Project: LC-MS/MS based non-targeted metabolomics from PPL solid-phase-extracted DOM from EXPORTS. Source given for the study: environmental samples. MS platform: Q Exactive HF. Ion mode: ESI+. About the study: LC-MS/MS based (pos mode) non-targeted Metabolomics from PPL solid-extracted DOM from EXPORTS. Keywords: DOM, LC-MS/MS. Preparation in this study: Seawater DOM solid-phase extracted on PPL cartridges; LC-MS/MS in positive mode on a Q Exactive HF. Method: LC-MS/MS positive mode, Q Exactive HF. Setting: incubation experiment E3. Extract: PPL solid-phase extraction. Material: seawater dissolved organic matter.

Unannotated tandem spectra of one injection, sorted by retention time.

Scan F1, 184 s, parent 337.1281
ProductMz & relative abundance \\
134.0964 & 43 \\
143.0856 & 40 \\
145.1013 & 50 \\
157.1013 & 52 \\
173.0961 & 59 \\
175.0753 & 60 \\
185.0967 & 61 \\
189.0906 & 51 \\
199.1120 & 56 \\
201.0908 & 49 \\
203.0696 & 39 \\
203.1061 & 67 \\
213.0904 & 56 \\
217.0860 & 47 \\
217.1225 & 42 \\
227.1072 & 55 \\
231.0999 & 59 \\
245.0808 & 39 \\
245.1162 & 65 \\
273.1128 & 78 \\
291.1269 & 63 \\
319.1259 & 100 \\

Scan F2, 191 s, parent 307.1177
ProductMz & relative abundance \\
119.0856 & 45 \\
131.0856 & 44 \\
143.0851 & 46 \\
145.1015 & 70 \\
147.0803 & 54 \\
157.1010 & 42 \\
159.0803 & 64 \\
161.0961 & 50 \\
171.1164 & 52 \\
173.0960 & 81 \\
187.1121 & 67 \\
189.0902 & 48 \\
197.0953 & 41 \\
201.0904 & 92 \\
215.1057 & 96 \\
219.1021 & 42 \\
233.1191 & 44 \\
243.1016 & 92 \\
247.1015 & 54 \\
248.1275 & 47 \\
261.1188 & 100 \\
289.1138 & 76 \\

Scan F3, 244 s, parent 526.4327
ProductMz & relative abundance \\
83.0861 & 4 \\
100.1124 & 43 \\
128.0706 & 4 \\
139.0865 & 4 \\
182.1539 & 11 \\
209.1647 & 38 \\
210.1487 & 34 \\
226.1912 & 12 \\
326.2799 & 7 \\
336.2278 & 11 \\
435.3326 & 34 \\
453.3430 & 100 \\

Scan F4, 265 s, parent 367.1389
ProductMz & relative abundance \\
74.0969 & 35 \\
116.0528 & 18 \\
135.0805 & 16 \\
157.1009 & 16 \\
159.1167 & 18 \\
173.0963 & 23 \\
177.0904 & 17 \\
187.1119 & 20 \\
201.0910 & 17 \\
203.1067 & 16 \\
215.1065 & 27 \\
217.1221 & 16 \\
217.7913 & 21 \\
229.1221 & 23 \\
243.1016 & 18 \\
257.1173 & 23 \\
261.1127 & 17 \\
275.1277 & 20 \\
285.1118 & 17 \\
285.1485 & 18 \\
303.1229 & 28 \\
367.1420 & 100 \\

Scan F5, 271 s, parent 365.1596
ProductMz & relative abundance \\
74.0969 & 64 \\
88.0219 & 55 \\
116.0531 & 100 \\
157.1012 & 52 \\
159.1167 & 50 \\
171.1169 & 62 \\
173.0964 & 52 \\
185.0960 & 49 \\
199.1120 & 60 \\
203.1074 & 52 \\
213.0910 & 51 \\
213.1267 & 48 \\
227.1068 & 64 \\
241.1214 & 61 \\
259.0967 & 49 \\
259.1329 & 50 \\
273.1114 & 53 \\
273.1485 & 53 \\
283.1328 & 61 \\
301.1429 & 93 \\
319.1548 & 60 \\
347.1534 & 74 \\

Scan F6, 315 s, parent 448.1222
ProductMz & relative abundance \\
57.0707 & 6 \\
63.9379 & 3 \\
74.0970 & 100 \\
89.0604 & 4 \\
211.9935 & 4 \\
303.3360 & 4 \\
322.0299 & 4 \\
330.0119 & 5 \\
358.0080 & 16 \\
412.1772 & 4 \\

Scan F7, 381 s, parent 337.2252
ProductMz & relative abundance \\
57.0706 & 9 \\
74.0970 & 100 \\
122.0726 & 4 \\
204.1150 & 12 \\
232.1097 & 25 \\
264.1364 & 5 \\
273.1470 & 3 \\

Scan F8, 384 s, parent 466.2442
ProductMz & relative abundance \\
57.0706 & 10 \\
74.0970 & 100 \\
88.0220 & 6 \\
116.0533 & 15 \\
150.0408 & 6 \\
220.0640 & 6 \\
466.2451 & 71 \\

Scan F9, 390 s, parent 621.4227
ProductMz & relative abundance \\
74.0970 & 100 \\
147.1856 & 7 \\
183.1623 & 41 \\
185.1587 & 8 \\
303.3414 & 4 \\
602.7995 & 3 \\

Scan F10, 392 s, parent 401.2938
ProductMz & relative abundance \\
57.0705 & 4 \\
74.0970 & 100 \\
81.0705 & 5 \\
105.0703 & 5 \\
109.0648 & 4 \\
119.0852 & 4 \\
135.0808 & 4 \\
157.1006 & 4 \\
159.1163 & 3 \\
161.0951 & 4 \\
171.1166 & 4 \\
173.0958 & 4 \\
183.1172 & 4 \\
183.1625 & 12 \\
197.0967 & 4 \\
209.1334 & 5 \\
211.1125 & 4 \\
225.1275 & 4 \\
233.1316 & 4 \\
337.1795 & 4 \\
355.1930 & 4 \\
383.1442 & 4 \\

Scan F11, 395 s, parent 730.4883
ProductMz & relative abundance \\
74.0970 & 100 \\
147.1859 & 11 \\
167.9613 & 3 \\
183.1622 & 82 \\
185.1593 & 11 \\
224.2780 & 5 \\
249.2869 & 3 \\
292.2289 & 5 \\
303.3228 & 4 \\
360.3109 & 4 \\
404.3340 & 4 \\
492.3876 & 6 \\
700.7467 & 4 \\

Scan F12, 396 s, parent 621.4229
ProductMz & relative abundance \\
74.0970 & 100 \\
147.1856 & 7 \\
183.1626 & 40 \\
185.1589 & 10 \\
303.3232 & 6 \\
466.9672 & 3 \\

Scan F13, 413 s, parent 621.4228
ProductMz & relative abundance \\
74.0970 & 100 \\
147.1852 & 8 \\
183.1622 & 43 \\
185.1595 & 14 \\
303.3262 & 3 \\

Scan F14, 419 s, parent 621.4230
ProductMz & relative abundance \\
74.0970 & 100 \\
147.1854 & 6 \\
183.1623 & 51 \\
185.1594 & 15 \\
217.7753 & 10 \\
303.3381 & 4 \\

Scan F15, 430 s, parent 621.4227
ProductMz & relative abundance \\
74.0970 & 100 \\
147.1855 & 10 \\
183.1623 & 54 \\
185.1593 & 11 \\

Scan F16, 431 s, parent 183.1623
ProductMz & relative abundance \\
57.0705 & 8 \\
72.9376 & 6 \\
74.0970 & 100 \\
81.0703 & 3 \\
113.9638 & 12 \\
123.0804 & 4 \\
131.9744 & 7 \\
155.0856 & 4 \\
155.9747 & 5 \\
159.9691 & 4 \\
168.0930 & 5 \\

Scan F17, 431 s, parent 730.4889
ProductMz & relative abundance \\
74.0970 & 100 \\
147.1853 & 12 \\
183.1623 & 93 \\
185.1591 & 19 \\
218.1345 & 7 \\
292.2278 & 5 \\

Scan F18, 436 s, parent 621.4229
ProductMz & relative abundance \\
74.0971 & 100 \\
147.1857 & 8 \\
183.1625 & 39 \\
185.1592 & 13 \\

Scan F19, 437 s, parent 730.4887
ProductMz & relative abundance \\
74.0970 & 100 \\
147.1854 & 14 \\
183.1624 & 98 \\
185.1589 & 19 \\
219.1561 & 4 \\
219.1811 & 3 \\
292.2291 & 4 \\
294.2237 & 4 \\

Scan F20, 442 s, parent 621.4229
ProductMz & relative abundance \\
74.0970 & 100 \\
147.1857 & 9 \\
183.1623 & 49 \\
185.1596 & 13 \\

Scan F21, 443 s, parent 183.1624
ProductMz & relative abundance \\
57.0706 & 9 \\
72.9380 & 5 \\
74.0970 & 100 \\
95.0861 & 4 \\
109.1012 & 3 \\
113.9638 & 13 \\
123.0807 & 4 \\
131.9745 & 6 \\
137.0969 & 3 \\
155.0854 & 6 \\
159.9454 & 3 \\
159.9695 & 4 \\
168.0941 & 5 \\

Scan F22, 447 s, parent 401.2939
ProductMz & relative abundance \\
74.0971 & 100 \\
147.1856 & 4 \\
157.1009 & 3 \\
183.1626 & 13 \\
216.8053 & 14 \\
303.3246 & 4 \\

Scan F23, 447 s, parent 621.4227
ProductMz & relative abundance \\
74.0970 & 100 \\
147.1855 & 9 \\
183.1622 & 55 \\
185.1592 & 13 \\

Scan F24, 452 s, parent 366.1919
ProductMz & relative abundance \\
57.0706 & 5 \\
59.9910 & 5 \\
72.0815 & 16 \\
74.0970 & 39 \\
88.0221 & 26 \\
95.0860 & 4 \\
116.0532 & 70 \\
148.0249 & 100 \\
303.3328 & 4 \\
331.1954 & 4 \\
366.1921 & 47 \\

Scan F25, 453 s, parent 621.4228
ProductMz & relative abundance \\
74.0970 & 100 \\
147.1855 & 8 \\
183.1622 & 46 \\
185.1596 & 10 \\

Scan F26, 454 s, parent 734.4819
ProductMz & relative abundance \\
74.0971 & 100 \\
147.1855 & 11 \\
183.1623 & 46 \\
185.1594 & 45 \\
198.0106 & 4 \\
204.8778 & 4 \\
222.1331 & 4 \\
363.8970 & 4 \\

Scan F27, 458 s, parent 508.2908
ProductMz & relative abundance \\
57.0704 & 12 \\
74.0970 & 100 \\
303.3213 & 5 \\

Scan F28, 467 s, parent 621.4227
ProductMz & relative abundance \\
74.0970 & 100 \\
147.1857 & 12 \\
183.1623 & 58 \\
185.1588 & 13 \\
218.2063 & 5 \\
218.2317 & 6 \\

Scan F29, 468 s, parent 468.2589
ProductMz & relative abundance \\
57.0706 & 11 \\
74.0971 & 100 \\
89.0599 & 4 \\
218.0535 & 13 \\

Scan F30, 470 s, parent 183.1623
ProductMz & relative abundance \\
57.0706 & 9 \\
72.9376 & 5 \\
74.0970 & 100 \\
95.0857 & 3 \\
109.1017 & 3 \\
113.9642 & 12 \\
131.9739 & 6 \\
155.9746 & 4 \\
159.9449 & 3 \\
159.9687 & 4 \\

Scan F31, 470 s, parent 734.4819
ProductMz & relative abundance \\
65.9197 & 3 \\
74.0970 & 100 \\
85.8943 & 3 \\
147.1850 & 10 \\
183.1621 & 33 \\
185.1594 & 36 \\
269.8450 & 3 \\
294.2231 & 4 \\
303.3281 & 4 \\
328.0460 & 3 \\
441.4334 & 3 \\

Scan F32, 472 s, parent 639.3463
ProductMz & relative abundance \\
74.0968 & 38 \\
93.0990 & 6 \\
130.0877 & 5 \\
169.9753 & 6 \\
216.7794 & 5 \\
224.2710 & 6 \\
246.7247 & 6 \\
255.1556 & 6 \\
313.1977 & 21 \\
371.2398 & 28 \\
423.1762 & 6 \\
479.2738 & 9 \\
537.3179 & 7 \\
639.3473 & 100 \\

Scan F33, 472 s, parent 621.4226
ProductMz & relative abundance \\
74.0970 & 100 \\
147.1855 & 9 \\
183.1624 & 48 \\
185.1592 & 13 \\
218.1994 & 6 \\

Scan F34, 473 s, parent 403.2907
ProductMz & relative abundance \\
74.0970 & 100 \\
147.1854 & 4 \\
183.1628 & 11 \\
185.1595 & 4 \\
371.2299 & 13 \\

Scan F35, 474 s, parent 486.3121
ProductMz & relative abundance \\
74.0970 & 33 \\
303.3303 & 3 \\
356.2117 & 15 \\
428.2694 & 100 \\
486.3122 & 23 \\

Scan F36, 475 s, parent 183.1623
ProductMz & relative abundance \\
57.0706 & 9 \\
72.9376 & 5 \\
74.0970 & 100 \\
113.9640 & 13 \\
131.9740 & 4 \\
155.0847 & 3 \\
159.9688 & 3 \\
168.0934 & 4 \\

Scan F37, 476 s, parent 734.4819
ProductMz & relative abundance \\
58.9381 & 4 \\
74.0970 & 100 \\
147.1856 & 9 \\
183.1624 & 44 \\
185.1594 & 46 \\
239.0367 & 4 \\
294.2236 & 5 \\
303.3464 & 8 \\
337.2263 & 4 \\
533.0823 & 4 \\
535.3186 & 4 \\

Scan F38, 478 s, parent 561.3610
ProductMz & relative abundance \\
57.0704 & 5 \\
74.0970 & 30 \\
303.3202 & 6 \\
561.3623 & 100 \\

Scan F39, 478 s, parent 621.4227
ProductMz & relative abundance \\
74.0970 & 100 \\
147.1856 & 11 \\
183.1624 & 45 \\
185.1594 & 12 \\

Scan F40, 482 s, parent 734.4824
ProductMz & relative abundance \\
74.0970 & 100 \\
75.1005 & 4 \\
147.1855 & 9 \\
183.1622 & 50 \\
185.1593 & 46 \\
217.8763 & 15 \\
294.2236 & 5 \\
303.3248 & 4 \\
403.2914 & 3 \\
531.6459 & 3 \\

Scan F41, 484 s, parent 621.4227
ProductMz & relative abundance \\
74.0970 & 100 \\
147.1857 & 10 \\
183.1624 & 44 \\
185.1588 & 9 \\
219.1021 & 3 \\

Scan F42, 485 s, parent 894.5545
ProductMz & relative abundance \\
74.0970 & 72 \\
80.0205 & 5 \\
96.0632 & 5 \\
134.9563 & 5 \\
147.1858 & 16 \\
183.1622 & 100 \\
185.1595 & 36 \\
220.2057 & 15 \\
223.0894 & 6 \\
292.2272 & 9 \\
294.2239 & 7 \\
303.3251 & 7 \\
401.2943 & 14 \\
403.2911 & 28 \\
431.2220 & 5 \\
526.6123 & 6 \\
553.7606 & 6 \\
568.1638 & 6 \\
883.0945 & 6 \\

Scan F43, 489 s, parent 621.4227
ProductMz & relative abundance \\
74.0970 & 100 \\
147.1856 & 11 \\
183.1624 & 49 \\
185.1592 & 12 \\
217.9893 & 10 \\
621.4169 & 8 \\

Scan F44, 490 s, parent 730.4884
ProductMz & relative abundance \\
74.0970 & 100 \\
147.1857 & 9 \\
183.1625 & 65 \\
185.1596 & 12 \\
219.1141 & 22 \\
303.3460 & 7 \\
499.0162 & 7 \\
647.5178 & 6 \\

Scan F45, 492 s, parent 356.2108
ProductMz & relative abundance \\
74.0969 & 5 \\
169.0059 & 2 \\
198.9622 & 2 \\
220.1449 & 2 \\
222.9070 & 3 \\
238.2730 & 2 \\
248.8979 & 2 \\
257.0346 & 9 \\
283.2665 & 2 \\
284.0224 & 29 \\
286.0091 & 2 \\
299.0455 & 29 \\
340.1802 & 4 \\
356.2120 & 100 \\

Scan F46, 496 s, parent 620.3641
ProductMz & relative abundance \\
57.0705 & 7 \\
74.0970 & 100 \\
75.1001 & 4 \\
102.9937 & 3 \\
183.1621 & 11 \\
217.0083 & 22 \\
303.3263 & 7 \\
542.4902 & 4 \\

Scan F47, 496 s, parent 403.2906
ProductMz & relative abundance \\
57.0705 & 4 \\
74.0970 & 100 \\
81.0701 & 3 \\
109.1019 & 4 \\
131.0853 & 3 \\
143.0857 & 4 \\
159.0800 & 4 \\
171.0803 & 37 \\
171.1160 & 4 \\
183.1631 & 7 \\
358.0705 & 3 \\
373.0920 & 38 \\
388.1140 & 7 \\

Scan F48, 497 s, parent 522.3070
ProductMz & relative abundance \\
57.0706 & 10 \\
74.0970 & 100 \\
88.9736 & 4 \\
116.0533 & 14 \\
161.0984 & 5 \\
206.1034 & 8 \\
261.8924 & 5 \\
277.7577 & 5 \\
330.0446 & 5 \\
340.0433 & 5 \\
522.3087 & 64 \\

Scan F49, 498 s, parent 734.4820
ProductMz & relative abundance \\
52.9270 & 3 \\
74.0971 & 100 \\
91.0964 & 3 \\
114.0018 & 3 \\
147.1857 & 12 \\
183.1624 & 49 \\
184.1633 & 4 \\
185.1592 & 45 \\
218.2259 & 19 \\
231.7359 & 4 \\
294.2249 & 6 \\
303.3194 & 4 \\
328.8334 & 3 \\
334.9704 & 4 \\
431.5170 & 4 \\

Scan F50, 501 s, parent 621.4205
ProductMz & relative abundance \\
69.0446 & 4 \\
74.0970 & 95 \\
147.1855 & 11 \\
183.1623 & 53 \\
185.1595 & 14 \\
303.3368 & 3 \\
621.4183 & 100 \\

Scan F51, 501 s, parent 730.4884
ProductMz & relative abundance \\
74.0970 & 100 \\
147.1856 & 13 \\
183.1623 & 79 \\
185.1591 & 15 \\
292.2271 & 4 \\

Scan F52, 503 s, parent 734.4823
ProductMz & relative abundance \\
59.0500 & 3 \\
74.0971 & 100 \\
147.1861 & 9 \\
183.1625 & 48 \\
185.1593 & 48 \\
294.2269 & 4 \\
303.3339 & 9 \\
688.0667 & 3 \\

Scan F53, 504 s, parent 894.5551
ProductMz & relative abundance \\
74.0970 & 73 \\
147.1856 & 17 \\
183.1625 & 100 \\
185.1593 & 24 \\
186.8741 & 6 \\
218.1922 & 25 \\
268.0222 & 6 \\
273.3389 & 6 \\
292.2269 & 7 \\
294.2240 & 6 \\
312.7404 & 6 \\
380.7817 & 6 \\
401.2921 & 11 \\
403.2903 & 27 \\
412.0178 & 7 \\

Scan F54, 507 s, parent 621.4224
ProductMz & relative abundance \\
74.0970 & 100 \\
147.1858 & 8 \\
183.1624 & 58 \\
185.1594 & 13 \\
218.1861 & 4 \\
621.4191 & 27 \\

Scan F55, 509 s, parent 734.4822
ProductMz & relative abundance \\
74.0970 & 100 \\
147.1853 & 13 \\
183.1624 & 42 \\
185.1593 & 44 \\
294.2245 & 4 \\

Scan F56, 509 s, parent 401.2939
ProductMz & relative abundance \\
57.0705 & 3 \\
74.0970 & 100 \\
147.1854 & 5 \\
183.1626 & 11 \\

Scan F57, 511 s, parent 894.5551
ProductMz & relative abundance \\
74.0406 & 5 \\
74.0970 & 84 \\
144.1722 & 5 \\
147.1856 & 16 \\
150.9767 & 5 \\
183.1625 & 100 \\
185.1592 & 36 \\
224.2615 & 9 \\
294.2254 & 7 \\
375.1904 & 6 \\
401.2921 & 13 \\
403.2909 & 19 \\
466.2487 & 6 \\
871.4373 & 6 \\

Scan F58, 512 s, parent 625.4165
ProductMz & relative abundance \\
74.0970 & 100 \\
147.1855 & 9 \\
183.1624 & 30 \\
185.1590 & 36 \\
224.2784 & 6 \\
303.3108 & 5 \\

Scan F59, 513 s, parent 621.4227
ProductMz & relative abundance \\
74.0970 & 100 \\
147.1856 & 9 \\
183.1623 & 49 \\
185.1592 & 11 \\
217.9087 & 4 \\
621.4148 & 7 \\

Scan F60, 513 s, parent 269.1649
ProductMz & relative abundance \\
55.0551 & 4 \\
69.0708 & 4 \\
81.0711 & 4 \\
91.0549 & 4 \\
120.0446 & 7 \\
148.0756 & 100 \\
181.1012 & 5 \\
195.1173 & 4 \\
209.0974 & 4 \\
209.1336 & 4 \\
211.1121 & 4 \\
213.0911 & 5 \\
223.1486 & 6 \\
224.1069 & 4 \\
225.1030 & 35 \\
239.1151 & 7 \\
240.1255 & 48 \\
241.1336 & 8 \\
251.1417 & 5 \\
269.1633 & 63 \\

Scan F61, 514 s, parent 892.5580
ProductMz & relative abundance \\
74.0971 & 62 \\
147.1858 & 12 \\
183.1623 & 100 \\
185.1600 & 15 \\
218.0428 & 18 \\
235.7443 & 4 \\
292.2285 & 6 \\
303.3239 & 6 \\
401.2935 & 15 \\
403.2886 & 13 \\
521.1154 & 4 \\
530.4875 & 4 \\
812.4519 & 4 \\
881.4906 & 5 \\

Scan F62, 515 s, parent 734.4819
ProductMz & relative abundance \\
74.0970 & 100 \\
147.1855 & 14 \\
183.1624 & 53 \\
185.1594 & 53 \\
221.8775 & 4 \\
294.2253 & 6 \\

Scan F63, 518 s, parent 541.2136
ProductMz & relative abundance \\
57.0707 & 4 \\
74.0972 & 22 \\
303.3333 & 4 \\
390.7620 & 4 \\
541.2121 & 100 \\
